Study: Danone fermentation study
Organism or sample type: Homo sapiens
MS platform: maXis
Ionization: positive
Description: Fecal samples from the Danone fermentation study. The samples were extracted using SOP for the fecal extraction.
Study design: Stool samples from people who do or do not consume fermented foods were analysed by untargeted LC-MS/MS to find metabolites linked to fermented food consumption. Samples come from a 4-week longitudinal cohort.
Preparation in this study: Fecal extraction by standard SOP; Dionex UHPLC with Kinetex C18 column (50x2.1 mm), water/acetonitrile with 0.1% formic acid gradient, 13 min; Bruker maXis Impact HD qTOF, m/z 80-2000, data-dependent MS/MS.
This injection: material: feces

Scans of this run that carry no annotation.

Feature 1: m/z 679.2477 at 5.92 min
| m/z | rel. int. |
|---|---|
| 335.220 | 2 |
| 337.103 | 58 |
| 338.105 | 13 |
| 339.109 | 1 |
| 365.135 | 100 |
| 366.138 | 25 |
| 367.143 | 4 |
| 676.405 | 1 |
| 676.902 | 1 |

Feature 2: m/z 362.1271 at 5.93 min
| m/z | rel. int. |
|---|---|
| 105.032 | 26 |
| 106.036 | 2 |
| 163.074 | 100 |
| 164.077 | 13 |
| 179.000 | 1 |
| 197.013 | 3 |
| 215.021 | 3 |
| 301.109 | 2 |
| 362.127 | 17 |

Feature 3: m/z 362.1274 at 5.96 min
| m/z | rel. int. |
|---|---|
| 105.032 | 23 |
| 106.036 | 2 |
| 163.075 | 100 |
| 164.078 | 13 |
| 165.081 | 1 |
| 197.011 | 2 |
| 215.022 | 2 |
| 301.111 | 2 |
| 362.128 | 11 |

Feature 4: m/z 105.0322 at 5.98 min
| m/z | rel. int. |
|---|---|
| 77.037 | 10 |
| 95.048 | 11 |
| 105.033 | 100 |

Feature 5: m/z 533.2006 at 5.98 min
| m/z | rel. int. |
|---|---|
| 105.033 | 11 |
| 163.074 | 21 |
| 197.012 | 4 |
| 301.111 | 4 |
| 362.128 | 100 |
| 363.130 | 9 |
| 399.111 | 7 |
| 503.138 | 13 |
| 504.139 | 4 |
| 521.149 | 3 |

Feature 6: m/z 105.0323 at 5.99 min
| m/z | rel. int. |
|---|---|
| 77.037 | 10 |
| 95.048 | 12 |
| 105.033 | 100 |

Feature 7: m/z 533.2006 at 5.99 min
| m/z | rel. int. |
|---|---|
| 105.032 | 11 |
| 149.058 | 5 |
| 163.074 | 19 |
| 197.012 | 4 |
| 362.127 | 100 |
| 363.130 | 12 |
| 399.110 | 8 |
| 503.137 | 13 |
| 504.140 | 5 |
| 521.147 | 4 |

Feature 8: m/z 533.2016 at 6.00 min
| m/z | rel. int. |
|---|---|
| 105.032 | 10 |
| 163.074 | 18 |
| 215.022 | 4 |
| 301.109 | 4 |
| 362.128 | 100 |
| 363.131 | 10 |
| 399.110 | 8 |
| 503.137 | 17 |
| 504.140 | 5 |
| 521.149 | 4 |

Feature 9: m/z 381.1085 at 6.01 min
| m/z | rel. int. |
|---|---|
| 105.034 | 14 |
| 133.080 | 7 |
| 135.118 | 7 |
| 143.080 | 8 |
| 229.160 | 11 |
| 279.277 | 8 |
| 297.150 | 7 |
| 347.303 | 7 |
| 379.208 | 12 |
| 381.109 | 100 |

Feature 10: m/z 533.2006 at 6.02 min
| m/z | rel. int. |
|---|---|
| 105.032 | 6 |
| 163.074 | 12 |
| 197.011 | 3 |
| 301.106 | 3 |
| 362.128 | 100 |
| 363.130 | 12 |
| 399.111 | 5 |
| 503.138 | 11 |
| 504.141 | 3 |
| 521.148 | 3 |

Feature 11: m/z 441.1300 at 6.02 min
| m/z | rel. int. |
|---|---|
| 100.111 | 2 |
| 101.070 | 19 |
| 105.033 | 16 |
| 163.074 | 100 |
| 163.114 | 2 |
| 164.078 | 12 |
| 191.139 | 2 |
| 343.153 | 5 |
| 423.360 | 2 |
| 439.241 | 2 |

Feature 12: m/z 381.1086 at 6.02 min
| m/z | rel. int. |
|---|---|
| 95.084 | 14 |
| 127.110 | 9 |
| 135.115 | 9 |
| 201.205 | 10 |
| 213.054 | 10 |
| 219.175 | 9 |
| 264.269 | 21 |
| 334.024 | 12 |
| 361.268 | 9 |
| 381.105 | 100 |

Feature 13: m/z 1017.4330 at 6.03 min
| m/z | rel. int. |
|---|---|
| 163.075 | 7 |
| 365.136 | 8 |
| 497.080 | 7 |
| 675.288 | 100 |
| 676.291 | 36 |
| 677.287 | 10 |
| 1013.608 | 10 |
| 1014.110 | 18 |
| 1014.606 | 11 |
| 1017.436 | 10 |

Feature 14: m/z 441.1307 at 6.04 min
| m/z | rel. int. |
|---|---|
| 95.087 | 2 |
| 101.070 | 13 |
| 105.036 | 6 |
| 137.094 | 2 |
| 163.074 | 100 |
| 164.078 | 12 |
| 177.091 | 3 |
| 191.182 | 2 |
| 313.282 | 2 |
| 343.151 | 9 |

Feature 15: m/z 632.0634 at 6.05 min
| m/z | rel. int. |
|---|---|
| 85.100 | 23 |
| 89.059 | 84 |
| 102.067 | 21 |
| 133.085 | 100 |
| 155.098 | 29 |
| 177.112 | 62 |
| 221.138 | 22 |
| 247.203 | 25 |
| 265.165 | 23 |
| 291.231 | 29 |

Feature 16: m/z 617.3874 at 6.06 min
| m/z | rel. int. |
|---|---|
| 85.100 | 33 |
| 87.041 | 29 |
| 89.058 | 92 |
| 121.063 | 38 |
| 124.080 | 33 |
| 133.086 | 100 |
| 177.111 | 73 |
| 199.125 | 33 |
| 221.138 | 44 |
| 291.234 | 28 |

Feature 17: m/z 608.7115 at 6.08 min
| m/z | rel. int. |
|---|---|
| 89.058 | 69 |
| 121.064 | 28 |
| 133.085 | 100 |
| 177.112 | 70 |
| 221.136 | 26 |
| 232.131 | 24 |
| 247.206 | 24 |
| 603.037 | 23 |
| 606.720 | 28 |
| 608.703 | 92 |

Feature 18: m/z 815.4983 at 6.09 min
| m/z | rel. int. |
|---|---|
| 89.058 | 12 |
| 133.085 | 13 |
| 177.111 | 8 |
| 221.141 | 4 |
| 247.204 | 6 |
| 265.165 | 4 |
| 291.231 | 6 |
| 813.014 | 43 |
| 813.513 | 40 |
| 815.489 | 100 |

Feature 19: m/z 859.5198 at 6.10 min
| m/z | rel. int. |
|---|---|
| 87.045 | 3 |
| 89.058 | 7 |
| 133.084 | 9 |
| 177.112 | 4 |
| 291.230 | 3 |
| 855.563 | 4 |
| 856.508 | 4 |
| 857.034 | 42 |
| 857.541 | 44 |
| 859.516 | 100 |

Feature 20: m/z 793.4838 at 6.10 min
| m/z | rel. int. |
|---|---|
| 89.058 | 9 |
| 133.085 | 12 |
| 177.111 | 8 |
| 221.138 | 5 |
| 247.204 | 4 |
| 265.164 | 4 |
| 291.231 | 5 |
| 790.999 | 52 |
| 791.500 | 45 |
| 793.476 | 100 |

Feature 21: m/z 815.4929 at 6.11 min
| m/z | rel. int. |
|---|---|
| 89.058 | 10 |
| 133.084 | 15 |
| 177.111 | 6 |
| 221.139 | 4 |
| 247.205 | 4 |
| 291.231 | 5 |
| 812.482 | 5 |
| 813.009 | 39 |
| 813.510 | 43 |
| 815.489 | 100 |

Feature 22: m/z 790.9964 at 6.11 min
| m/z | rel. int. |
|---|---|
| 89.058 | 27 |
| 133.085 | 29 |
| 177.112 | 25 |
| 221.137 | 12 |
| 247.205 | 18 |
| 291.230 | 17 |
| 782.483 | 10 |
| 788.521 | 33 |
| 789.021 | 27 |
| 790.997 | 100 |

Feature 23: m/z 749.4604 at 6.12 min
| m/z | rel. int. |
|---|---|
| 89.058 | 12 |
| 133.085 | 13 |
| 177.111 | 11 |
| 221.137 | 8 |
| 243.152 | 4 |
| 265.164 | 5 |
| 291.231 | 5 |
| 746.971 | 49 |
| 747.474 | 40 |
| 749.450 | 100 |

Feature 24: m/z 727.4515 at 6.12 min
| m/z | rel. int. |
|---|---|
| 89.058 | 38 |
| 121.064 | 12 |
| 133.085 | 42 |
| 177.111 | 26 |
| 221.138 | 15 |
| 243.152 | 10 |
| 247.206 | 20 |
| 291.230 | 15 |
| 724.956 | 100 |
| 725.460 | 81 |

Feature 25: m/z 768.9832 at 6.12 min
| m/z | rel. int. |
|---|---|
| 89.058 | 31 |
| 133.085 | 37 |
| 177.111 | 22 |
| 221.137 | 11 |
| 247.204 | 16 |
| 265.164 | 10 |
| 291.230 | 15 |
| 766.509 | 30 |
| 767.009 | 26 |
| 768.983 | 100 |

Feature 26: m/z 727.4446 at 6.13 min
| m/z | rel. int. |
|---|---|
| 89.058 | 8 |
| 133.085 | 14 |
| 177.112 | 11 |
| 221.138 | 6 |
| 243.151 | 5 |
| 291.231 | 6 |
| 716.443 | 4 |
| 724.958 | 49 |
| 725.460 | 42 |
| 727.437 | 100 |

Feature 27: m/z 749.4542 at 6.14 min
| m/z | rel. int. |
|---|---|
| 89.058 | 10 |
| 133.084 | 9 |
| 149.131 | 5 |
| 177.110 | 6 |
| 341.283 | 8 |
| 359.294 | 73 |
| 360.299 | 9 |
| 746.971 | 44 |
| 747.472 | 34 |
| 749.449 | 100 |

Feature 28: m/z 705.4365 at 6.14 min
| m/z | rel. int. |
|---|---|
| 89.058 | 26 |
| 133.085 | 37 |
| 177.111 | 26 |
| 221.137 | 12 |
| 243.152 | 13 |
| 247.205 | 13 |
| 291.230 | 15 |
| 694.432 | 11 |
| 702.945 | 100 |
| 703.447 | 72 |

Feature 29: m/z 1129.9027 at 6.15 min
| m/z | rel. int. |
|---|---|
| 149.132 | 4 |
| 195.137 | 5 |
| 249.185 | 5 |
| 323.273 | 5 |
| 341.283 | 11 |
| 359.294 | 100 |
| 360.298 | 27 |
| 735.591 | 6 |
| 753.603 | 29 |
| 754.605 | 15 |

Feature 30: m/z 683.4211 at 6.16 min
| m/z | rel. int. |
|---|---|
| 89.058 | 32 |
| 133.085 | 33 |
| 177.111 | 24 |
| 199.125 | 10 |
| 221.138 | 15 |
| 247.205 | 11 |
| 291.233 | 13 |
| 672.420 | 16 |
| 680.931 | 100 |
| 681.434 | 62 |

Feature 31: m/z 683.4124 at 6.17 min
| m/z | rel. int. |
|---|---|
| 89.058 | 9 |
| 133.085 | 10 |
| 177.112 | 8 |
| 221.139 | 5 |
| 247.205 | 4 |
| 291.231 | 4 |
| 672.421 | 4 |
| 680.932 | 31 |
| 681.433 | 26 |
| 683.410 | 100 |

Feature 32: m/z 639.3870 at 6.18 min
| m/z | rel. int. |
|---|---|
| 89.059 | 8 |
| 133.085 | 11 |
| 177.111 | 9 |
| 221.138 | 5 |
| 628.392 | 7 |
| 628.897 | 4 |
| 636.377 | 5 |
| 636.906 | 35 |
| 637.408 | 25 |
| 639.384 | 100 |

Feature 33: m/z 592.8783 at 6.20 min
| m/z | rel. int. |
|---|---|
| 89.058 | 32 |
| 133.085 | 45 |
| 177.112 | 31 |
| 221.138 | 15 |
| 247.204 | 13 |
| 291.232 | 13 |
| 521.296 | 14 |
| 584.365 | 27 |
| 584.866 | 22 |
| 592.879 | 100 |

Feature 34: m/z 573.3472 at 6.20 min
| m/z | rel. int. |
|---|---|
| 85.099 | 4 |
| 89.058 | 10 |
| 133.084 | 11 |
| 177.112 | 7 |
| 247.205 | 4 |
| 562.355 | 6 |
| 570.336 | 4 |
| 570.864 | 12 |
| 571.367 | 13 |
| 573.344 | 100 |

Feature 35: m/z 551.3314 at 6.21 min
| m/z | rel. int. |
|---|---|
| 85.100 | 5 |
| 89.058 | 9 |
| 133.085 | 9 |
| 177.111 | 8 |
| 257.166 | 12 |
| 540.842 | 7 |
| 548.320 | 6 |
| 548.851 | 10 |
| 549.353 | 10 |
| 551.330 | 100 |

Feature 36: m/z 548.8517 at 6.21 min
| m/z | rel. int. |
|---|---|
| 85.099 | 35 |
| 89.058 | 64 |
| 121.063 | 44 |
| 133.084 | 81 |
| 177.113 | 43 |
| 257.164 | 100 |
| 291.233 | 40 |
| 540.340 | 61 |
| 540.841 | 37 |
| 548.847 | 80 |

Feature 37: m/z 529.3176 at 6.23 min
| m/z | rel. int. |
|---|---|
| 85.100 | 7 |
| 89.058 | 6 |
| 133.085 | 11 |
| 165.093 | 6 |
| 177.111 | 10 |
| 455.253 | 5 |
| 518.329 | 5 |
| 526.833 | 8 |
| 527.341 | 11 |
| 529.318 | 100 |

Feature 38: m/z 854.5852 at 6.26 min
| m/z | rel. int. |
|---|---|
| 89.058 | 20 |
| 131.071 | 9 |
| 133.085 | 31 |
| 149.094 | 7 |
| 177.108 | 8 |
| 247.202 | 14 |
| 291.233 | 19 |
| 773.431 | 13 |
| 774.435 | 7 |
| 854.587 | 100 |

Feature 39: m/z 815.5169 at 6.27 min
| m/z | rel. int. |
|---|---|
| 89.057 | 2 |
| 133.082 | 2 |
| 247.203 | 1 |
| 729.390 | 1 |
| 811.497 | 1 |
| 811.565 | 4 |
| 812.564 | 2 |
| 813.015 | 1 |
| 813.500 | 1 |
| 815.513 | 100 |

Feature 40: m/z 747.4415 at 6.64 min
| m/z | rel. int. |
|---|---|
| 89.058 | 3 |
| 133.085 | 2 |
| 179.067 | 2 |
| 259.034 | 3 |
| 315.096 | 4 |
| 333.104 | 3 |
| 389.169 | 7 |
| 445.232 | 100 |
| 446.236 | 23 |
| 447.237 | 3 |

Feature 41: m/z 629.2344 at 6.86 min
| m/z | rel. int. |
|---|---|
| 89.057 | 4 |
| 261.108 | 11 |
| 325.195 | 10 |
| 337.106 | 8 |
| 409.125 | 11 |
| 410.128 | 4 |
| 507.200 | 6 |
| 611.469 | 4 |
| 612.468 | 4 |
| 629.237 | 100 |

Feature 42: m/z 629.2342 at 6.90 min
| m/z | rel. int. |
|---|---|
| 133.085 | 5 |
| 163.074 | 5 |
| 261.108 | 14 |
| 287.085 | 4 |
| 325.200 | 9 |
| 409.124 | 17 |
| 410.129 | 4 |
| 507.194 | 9 |
| 611.472 | 8 |
| 629.235 | 100 |

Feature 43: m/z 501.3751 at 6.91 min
| m/z | rel. int. |
|---|---|
| 99.114 | 1 |
| 149.065 | 2 |
| 175.133 | 2 |
| 192.100 | 1 |
| 225.178 | 2 |
| 284.211 | 1 |
| 498.287 | 2 |
| 499.268 | 1 |
| 499.373 | 43 |
| 501.376 | 100 |

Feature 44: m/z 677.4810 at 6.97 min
| m/z | rel. int. |
|---|---|
| 125.093 | 2 |
| 337.103 | 14 |
| 338.105 | 4 |
| 365.136 | 55 |
| 366.139 | 11 |
| 389.264 | 1 |
| 674.453 | 2 |
| 674.553 | 1 |
| 675.513 | 2 |
| 677.483 | 100 |

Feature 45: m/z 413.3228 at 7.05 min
| m/z | rel. int. |
|---|---|
| 81.068 | 1 |
| 95.079 | 1 |
| 163.149 | 1 |
| 175.111 | 1 |
| 176.112 | 1 |
| 222.257 | 1 |
| 411.282 | 1 |
| 411.311 | 2 |
| 411.361 | 14 |
| 413.323 | 100 |

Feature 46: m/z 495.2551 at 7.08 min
| m/z | rel. int. |
|---|---|
| 82.055 | 6 |
| 89.058 | 12 |
| 155.007 | 27 |
| 327.070 | 7 |
| 383.131 | 19 |
| 384.137 | 6 |
| 439.195 | 25 |
| 440.184 | 9 |
| 493.330 | 8 |
| 495.257 | 100 |

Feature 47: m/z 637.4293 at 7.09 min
| m/z | rel. int. |
|---|---|
| 166.087 | 6 |
| 203.057 | 7 |
| 325.195 | 67 |
| 326.195 | 7 |
| 337.104 | 100 |
| 338.104 | 11 |
| 633.458 | 27 |
| 634.458 | 84 |
| 635.443 | 25 |
| 637.424 | 45 |

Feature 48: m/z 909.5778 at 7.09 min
| m/z | rel. int. |
|---|---|
| 87.044 | 10 |
| 171.064 | 7 |
| 283.135 | 7 |
| 499.365 | 7 |
| 557.852 | 6 |
| 905.495 | 10 |
| 906.019 | 7 |
| 906.511 | 7 |
| 907.538 | 17 |
| 909.577 | 100 |

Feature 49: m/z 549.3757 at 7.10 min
| m/z | rel. int. |
|---|---|
| 131.069 | 13 |
| 163.085 | 7 |
| 337.099 | 22 |
| 338.109 | 10 |
| 374.058 | 6 |
| 546.354 | 9 |
| 546.406 | 66 |
| 547.336 | 13 |
| 547.407 | 25 |
| 549.371 | 100 |

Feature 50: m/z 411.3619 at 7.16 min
| m/z | rel. int. |
|---|---|
| 121.085 | 9 |
| 151.078 | 8 |
| 158.108 | 23 |
| 200.158 | 9 |
| 205.127 | 10 |
| 243.169 | 9 |
| 260.210 | 9 |
| 383.321 | 10 |
| 409.301 | 13 |
| 411.359 | 100 |

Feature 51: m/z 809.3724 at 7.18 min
| m/z | rel. int. |
|---|---|
| 184.079 | 7 |
| 264.277 | 8 |
| 337.106 | 79 |
| 338.110 | 7 |
| 493.284 | 7 |
| 495.195 | 8 |
| 495.256 | 100 |
| 496.261 | 26 |
| 805.544 | 11 |
| 807.520 | 8 |

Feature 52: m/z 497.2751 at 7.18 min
| m/z | rel. int. |
|---|---|
| 283.177 | 5 |
| 385.148 | 5 |
| 441.214 | 10 |
| 442.215 | 4 |
| 479.397 | 4 |
| 494.566 | 15 |
| 495.256 | 41 |
| 495.341 | 5 |
| 495.565 | 6 |
| 497.274 | 100 |

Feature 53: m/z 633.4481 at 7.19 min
| m/z | rel. int. |
|---|---|
| 297.027 | 3 |
| 325.199 | 2 |
| 337.111 | 4 |
| 621.305 | 2 |
| 630.388 | 2 |
| 630.426 | 5 |
| 630.509 | 4 |
| 631.381 | 3 |
| 631.441 | 4 |
| 633.456 | 100 |

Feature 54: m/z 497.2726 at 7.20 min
| m/z | rel. int. |
|---|---|
| 365.190 | 2 |
| 385.146 | 5 |
| 386.148 | 2 |
| 441.211 | 9 |
| 442.218 | 3 |
| 494.566 | 6 |
| 495.254 | 11 |
| 495.331 | 3 |
| 495.570 | 3 |
| 497.273 | 100 |

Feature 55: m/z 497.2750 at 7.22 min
| m/z | rel. int. |
|---|---|
| 365.192 | 12 |
| 393.195 | 5 |
| 441.212 | 14 |
| 442.215 | 5 |
| 479.391 | 4 |
| 494.561 | 11 |
| 495.256 | 49 |
| 495.349 | 4 |
| 495.566 | 5 |
| 497.276 | 100 |

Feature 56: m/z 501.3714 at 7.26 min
| m/z | rel. int. |
|---|---|
| 102.088 | 2 |
| 186.236 | 2 |
| 315.169 | 2 |
| 481.347 | 3 |
| 498.274 | 21 |
| 498.361 | 3 |
| 499.280 | 6 |
| 499.324 | 3 |
| 499.375 | 59 |
| 501.376 | 100 |

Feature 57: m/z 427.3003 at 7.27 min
| m/z | rel. int. |
|---|---|
| 125.133 | 4 |
| 136.088 | 5 |
| 166.091 | 5 |
| 199.132 | 7 |
| 295.243 | 6 |
| 362.237 | 5 |
| 407.360 | 4 |
| 425.292 | 29 |
| 425.365 | 7 |
| 427.301 | 100 |

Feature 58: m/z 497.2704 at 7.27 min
| m/z | rel. int. |
|---|---|
| 385.148 | 4 |
| 386.147 | 2 |
| 441.209 | 9 |
| 442.217 | 4 |
| 480.401 | 2 |
| 494.564 | 8 |
| 495.251 | 2 |
| 495.305 | 2 |
| 495.570 | 3 |
| 497.273 | 100 |

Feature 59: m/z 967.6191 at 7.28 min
| m/z | rel. int. |
|---|---|
| 615.417 | 10 |
| 621.337 | 5 |
| 725.961 | 6 |
| 921.597 | 6 |
| 963.647 | 11 |
| 964.548 | 5 |
| 964.668 | 10 |
| 965.618 | 8 |
| 965.667 | 10 |
| 967.616 | 100 |

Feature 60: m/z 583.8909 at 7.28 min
| m/z | rel. int. |
|---|---|
| 101.057 | 19 |
| 177.126 | 18 |
| 186.125 | 46 |
| 233.174 | 20 |
| 242.289 | 23 |
| 302.207 | 16 |
| 447.292 | 21 |
| 505.337 | 16 |
| 529.546 | 17 |
| 583.888 | 100 |

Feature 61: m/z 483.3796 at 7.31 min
| m/z | rel. int. |
|---|---|
| 133.104 | 8 |
| 162.019 | 14 |
| 165.086 | 9 |
| 195.179 | 7 |
| 425.218 | 7 |
| 444.352 | 7 |
| 480.548 | 8 |
| 481.271 | 43 |
| 481.363 | 40 |
| 483.381 | 100 |

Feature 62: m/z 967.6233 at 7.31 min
| m/z | rel. int. |
|---|---|
| 177.113 | 7 |
| 494.409 | 8 |
| 601.305 | 32 |
| 602.327 | 8 |
| 722.957 | 7 |
| 921.604 | 11 |
| 963.657 | 15 |
| 964.055 | 8 |
| 965.642 | 11 |
| 967.618 | 100 |

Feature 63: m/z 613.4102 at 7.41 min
| m/z | rel. int. |
|---|---|
| 117.090 | 10 |
| 175.130 | 8 |
| 186.102 | 6 |
| 186.123 | 11 |
| 595.321 | 8 |
| 599.427 | 7 |
| 601.914 | 6 |
| 610.374 | 6 |
| 610.443 | 7 |
| 613.411 | 100 |

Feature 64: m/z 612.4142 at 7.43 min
| m/z | rel. int. |
|---|---|
| 117.089 | 7 |
| 186.127 | 5 |
| 215.146 | 10 |
| 244.166 | 5 |
| 315.099 | 7 |
| 595.321 | 14 |
| 601.428 | 5 |
| 609.847 | 5 |
| 610.440 | 7 |
| 612.418 | 100 |

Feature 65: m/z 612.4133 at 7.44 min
| m/z | rel. int. |
|---|---|
| 81.030 | 4 |
| 117.088 | 5 |
| 175.133 | 5 |
| 180.990 | 6 |
| 269.137 | 4 |
| 273.189 | 4 |
| 315.095 | 6 |
| 595.311 | 6 |
| 609.938 | 4 |
| 612.418 | 100 |

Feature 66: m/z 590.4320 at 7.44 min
| m/z | rel. int. |
|---|---|
| 108.083 | 34 |
| 117.090 | 74 |
| 175.130 | 100 |
| 176.135 | 25 |
| 204.154 | 69 |
| 233.175 | 52 |
| 310.315 | 23 |
| 379.206 | 29 |
| 397.205 | 23 |
| 587.898 | 28 |

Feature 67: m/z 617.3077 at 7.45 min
| m/z | rel. int. |
|---|---|
| 259.033 | 5 |
| 269.141 | 5 |
| 315.092 | 10 |
| 401.288 | 4 |
| 543.219 | 4 |
| 599.420 | 4 |
| 613.925 | 10 |
| 614.426 | 5 |
| 615.452 | 9 |
| 617.307 | 100 |

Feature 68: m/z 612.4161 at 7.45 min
| m/z | rel. int. |
|---|---|
| 117.092 | 6 |
| 186.123 | 9 |
| 215.145 | 6 |
| 244.165 | 9 |
| 269.138 | 5 |
| 595.325 | 7 |
| 609.319 | 5 |
| 609.948 | 8 |
| 610.338 | 6 |
| 612.415 | 100 |

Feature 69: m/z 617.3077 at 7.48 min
| m/z | rel. int. |
|---|---|
| 259.035 | 11 |
| 269.140 | 13 |
| 315.100 | 9 |
| 401.289 | 6 |
| 487.165 | 5 |
| 543.240 | 5 |
| 613.923 | 5 |
| 615.405 | 9 |
| 615.437 | 9 |
| 617.305 | 100 |

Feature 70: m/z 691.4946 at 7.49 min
| m/z | rel. int. |
|---|---|
| 158.034 | 4 |
| 163.075 | 3 |
| 166.051 | 3 |
| 177.113 | 5 |
| 371.253 | 11 |
| 510.419 | 3 |
| 558.525 | 4 |
| 689.386 | 6 |
| 689.449 | 5 |
| 691.497 | 100 |

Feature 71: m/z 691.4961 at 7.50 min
| m/z | rel. int. |
|---|---|
| 111.076 | 6 |
| 309.282 | 10 |
| 337.105 | 6 |
| 377.277 | 7 |
| 675.465 | 8 |
| 685.934 | 6 |
| 688.347 | 7 |
| 689.432 | 15 |
| 689.667 | 6 |
| 691.498 | 100 |

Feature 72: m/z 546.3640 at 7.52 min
| m/z | rel. int. |
|---|---|
| 177.056 | 52 |
| 223.061 | 65 |
| 251.053 | 98 |
| 252.059 | 29 |
| 269.063 | 22 |
| 325.127 | 59 |
| 381.190 | 100 |
| 382.197 | 38 |
| 455.264 | 64 |
| 543.385 | 20 |

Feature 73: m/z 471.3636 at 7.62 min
| m/z | rel. int. |
|---|---|
| 187.038 | 8 |
| 189.161 | 5 |
| 202.982 | 3 |
| 215.172 | 4 |
| 263.211 | 4 |
| 425.344 | 6 |
| 440.331 | 4 |
| 469.300 | 6 |
| 469.354 | 16 |
| 471.364 | 100 |

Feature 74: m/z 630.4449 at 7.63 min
| m/z | rel. int. |
|---|---|
| 99.076 | 24 |
| 117.090 | 100 |
| 175.135 | 41 |
| 186.125 | 27 |
| 233.175 | 57 |
| 349.260 | 22 |
| 447.300 | 22 |
| 619.389 | 52 |
| 619.897 | 26 |
| 620.404 | 27 |

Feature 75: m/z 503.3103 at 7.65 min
| m/z | rel. int. |
|---|---|
| 206.139 | 8 |
| 243.036 | 8 |
| 245.140 | 8 |
| 309.279 | 9 |
| 313.273 | 9 |
| 373.178 | 20 |
| 430.241 | 9 |
| 483.363 | 8 |
| 501.355 | 9 |
| 503.310 | 100 |

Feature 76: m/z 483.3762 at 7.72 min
| m/z | rel. int. |
|---|---|
| 87.045 | 1 |
| 95.083 | 1 |
| 125.095 | 3 |
| 153.090 | 1 |
| 227.124 | 2 |
| 480.552 | 2 |
| 481.249 | 1 |
| 481.306 | 1 |
| 481.361 | 17 |
| 483.378 | 100 |

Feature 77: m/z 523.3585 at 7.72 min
| m/z | rel. int. |
|---|---|
| 121.101 | 4 |
| 133.086 | 5 |
| 163.075 | 3 |
| 199.098 | 4 |
| 483.345 | 4 |
| 520.321 | 10 |
| 520.808 | 5 |
| 521.319 | 18 |
| 521.391 | 7 |
| 523.363 | 100 |

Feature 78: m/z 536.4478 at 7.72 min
| m/z | rel. int. |
|---|---|
| 282.276 | 16 |
| 283.288 | 6 |
| 284.301 | 6 |
| 299.305 | 6 |
| 531.355 | 5 |
| 533.360 | 14 |
| 534.297 | 5 |
| 534.358 | 5 |
| 534.389 | 7 |
| 536.448 | 100 |

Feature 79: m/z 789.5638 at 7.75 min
| m/z | rel. int. |
|---|---|
| 133.085 | 19 |
| 184.075 | 52 |
| 395.254 | 17 |
| 397.251 | 10 |
| 415.277 | 11 |
| 445.235 | 10 |
| 771.576 | 15 |
| 775.543 | 30 |
| 787.552 | 41 |
| 789.565 | 100 |

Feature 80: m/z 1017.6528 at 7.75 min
| m/z | rel. int. |
|---|---|
| 401.290 | 19 |
| 411.139 | 13 |
| 445.309 | 13 |
| 499.188 | 14 |
| 515.353 | 24 |
| 533.367 | 27 |
| 577.390 | 13 |
| 1013.569 | 13 |
| 1015.632 | 13 |
| 1017.658 | 100 |

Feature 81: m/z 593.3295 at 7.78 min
| m/z | rel. int. |
|---|---|
| 83.084 | 8 |
| 245.227 | 8 |
| 310.308 | 8 |
| 419.202 | 8 |
| 501.321 | 7 |
| 537.262 | 29 |
| 586.935 | 8 |
| 591.338 | 12 |
| 591.405 | 20 |
| 593.325 | 100 |

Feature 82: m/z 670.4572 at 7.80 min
| m/z | rel. int. |
|---|---|
| 117.089 | 14 |
| 215.149 | 8 |
| 234.056 | 5 |
| 365.137 | 9 |
| 649.431 | 7 |
| 667.439 | 14 |
| 667.510 | 29 |
| 667.973 | 10 |
| 668.500 | 15 |
| 670.456 | 100 |

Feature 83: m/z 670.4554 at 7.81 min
| m/z | rel. int. |
|---|---|
| 117.089 | 11 |
| 157.103 | 6 |
| 186.126 | 6 |
| 365.131 | 14 |
| 621.414 | 6 |
| 667.512 | 12 |
| 667.982 | 12 |
| 668.484 | 10 |
| 668.534 | 6 |
| 670.457 | 100 |

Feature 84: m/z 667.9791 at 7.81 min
| m/z | rel. int. |
|---|---|
| 117.091 | 68 |
| 175.131 | 26 |
| 311.295 | 23 |
| 325.200 | 48 |
| 357.255 | 28 |
| 365.135 | 25 |
| 664.462 | 23 |
| 665.447 | 100 |
| 666.446 | 62 |
| 667.985 | 38 |

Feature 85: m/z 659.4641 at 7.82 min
| m/z | rel. int. |
|---|---|
| 81.030 | 20 |
| 117.089 | 100 |
| 175.131 | 41 |
| 186.125 | 49 |
| 215.142 | 16 |
| 233.175 | 23 |
| 244.166 | 39 |
| 291.222 | 21 |
| 505.327 | 13 |
| 657.456 | 23 |

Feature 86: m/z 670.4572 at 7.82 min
| m/z | rel. int. |
|---|---|
| 175.133 | 9 |
| 244.167 | 6 |
| 273.185 | 6 |
| 302.710 | 7 |
| 325.193 | 7 |
| 365.135 | 6 |
| 667.512 | 18 |
| 667.992 | 11 |
| 668.483 | 17 |
| 670.457 | 100 |

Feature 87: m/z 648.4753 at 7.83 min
| m/z | rel. int. |
|---|---|
| 108.090 | 29 |
| 117.090 | 54 |
| 175.131 | 73 |
| 204.153 | 26 |
| 233.176 | 15 |
| 262.199 | 12 |
| 291.219 | 15 |
| 337.103 | 100 |
| 338.111 | 22 |
| 645.480 | 14 |

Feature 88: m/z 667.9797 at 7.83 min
| m/z | rel. int. |
|---|---|
| 87.041 | 19 |
| 117.088 | 30 |
| 175.132 | 38 |
| 233.174 | 54 |
| 273.180 | 22 |
| 291.220 | 23 |
| 365.138 | 32 |
| 389.250 | 21 |
| 665.436 | 100 |
| 665.483 | 36 |

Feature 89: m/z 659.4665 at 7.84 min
| m/z | rel. int. |
|---|---|
| 117.089 | 100 |
| 157.112 | 13 |
| 175.130 | 34 |
| 186.123 | 41 |
| 215.147 | 35 |
| 233.172 | 33 |
| 244.169 | 20 |
| 273.185 | 13 |
| 331.223 | 12 |
| 389.255 | 13 |

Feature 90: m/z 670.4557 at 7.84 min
| m/z | rel. int. |
|---|---|
| 117.088 | 7 |
| 186.123 | 7 |
| 215.144 | 7 |
| 244.168 | 5 |
| 273.184 | 6 |
| 302.212 | 5 |
| 667.510 | 9 |
| 667.971 | 16 |
| 668.509 | 11 |
| 670.456 | 100 |

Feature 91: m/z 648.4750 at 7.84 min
| m/z | rel. int. |
|---|---|
| 117.089 | 56 |
| 166.130 | 17 |
| 175.131 | 28 |
| 195.150 | 13 |
| 204.153 | 16 |
| 233.174 | 30 |
| 291.220 | 12 |
| 337.107 | 100 |
| 338.109 | 14 |
| 645.497 | 11 |

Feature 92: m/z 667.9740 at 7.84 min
| m/z | rel. int. |
|---|---|
| 117.093 | 54 |
| 175.134 | 51 |
| 244.168 | 55 |
| 273.182 | 34 |
| 302.200 | 42 |
| 325.202 | 60 |
| 389.253 | 50 |
| 401.293 | 50 |
| 665.436 | 100 |
| 666.417 | 35 |

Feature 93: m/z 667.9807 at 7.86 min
| m/z | rel. int. |
|---|---|
| 117.091 | 52 |
| 175.131 | 27 |
| 215.145 | 29 |
| 357.260 | 24 |
| 365.138 | 23 |
| 389.253 | 21 |
| 563.374 | 23 |
| 665.443 | 100 |
| 666.432 | 36 |
| 667.979 | 53 |

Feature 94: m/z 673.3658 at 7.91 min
| m/z | rel. int. |
|---|---|
| 407.204 | 20 |
| 408.197 | 5 |
| 599.288 | 4 |
| 617.316 | 8 |
| 669.942 | 9 |
| 670.454 | 79 |
| 670.957 | 81 |
| 671.378 | 4 |
| 671.462 | 21 |
| 673.369 | 100 |

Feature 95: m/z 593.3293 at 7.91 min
| m/z | rel. int. |
|---|---|
| 206.064 | 18 |
| 236.121 | 7 |
| 307.076 | 11 |
| 310.313 | 18 |
| 327.331 | 8 |
| 537.275 | 11 |
| 590.503 | 8 |
| 591.381 | 18 |
| 591.415 | 13 |
| 593.328 | 100 |

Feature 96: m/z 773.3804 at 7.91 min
| m/z | rel. int. |
|---|---|
| 141.162 | 17 |
| 303.044 | 18 |
| 338.111 | 22 |
| 431.112 | 20 |
| 504.995 | 18 |
| 769.507 | 44 |
| 770.502 | 35 |
| 770.581 | 23 |
| 771.528 | 27 |
| 773.383 | 100 |

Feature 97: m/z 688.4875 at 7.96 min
| m/z | rel. int. |
|---|---|
| 117.091 | 84 |
| 186.125 | 66 |
| 215.151 | 68 |
| 262.209 | 54 |
| 291.213 | 57 |
| 479.257 | 59 |
| 685.417 | 49 |
| 685.476 | 100 |
| 685.519 | 70 |
| 686.481 | 70 |

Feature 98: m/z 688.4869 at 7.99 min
| m/z | rel. int. |
|---|---|
| 81.032 | 48 |
| 87.041 | 48 |
| 117.088 | 92 |
| 175.133 | 100 |
| 186.123 | 94 |
| 215.141 | 59 |
| 233.174 | 50 |
| 479.255 | 92 |
| 685.485 | 61 |
| 688.493 | 59 |

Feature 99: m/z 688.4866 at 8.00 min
| m/z | rel. int. |
|---|---|
| 99.080 | 21 |
| 117.089 | 100 |
| 175.134 | 34 |
| 186.123 | 31 |
| 215.142 | 39 |
| 234.178 | 22 |
| 244.168 | 18 |
| 273.182 | 44 |
| 685.523 | 16 |
| 686.505 | 24 |

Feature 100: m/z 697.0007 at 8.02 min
| m/z | rel. int. |
|---|---|
| 117.090 | 84 |
| 175.131 | 42 |
| 186.122 | 51 |
| 215.145 | 28 |
| 244.171 | 32 |
| 273.187 | 35 |
| 302.206 | 39 |
| 389.249 | 49 |
| 679.458 | 31 |
| 697.004 | 100 |
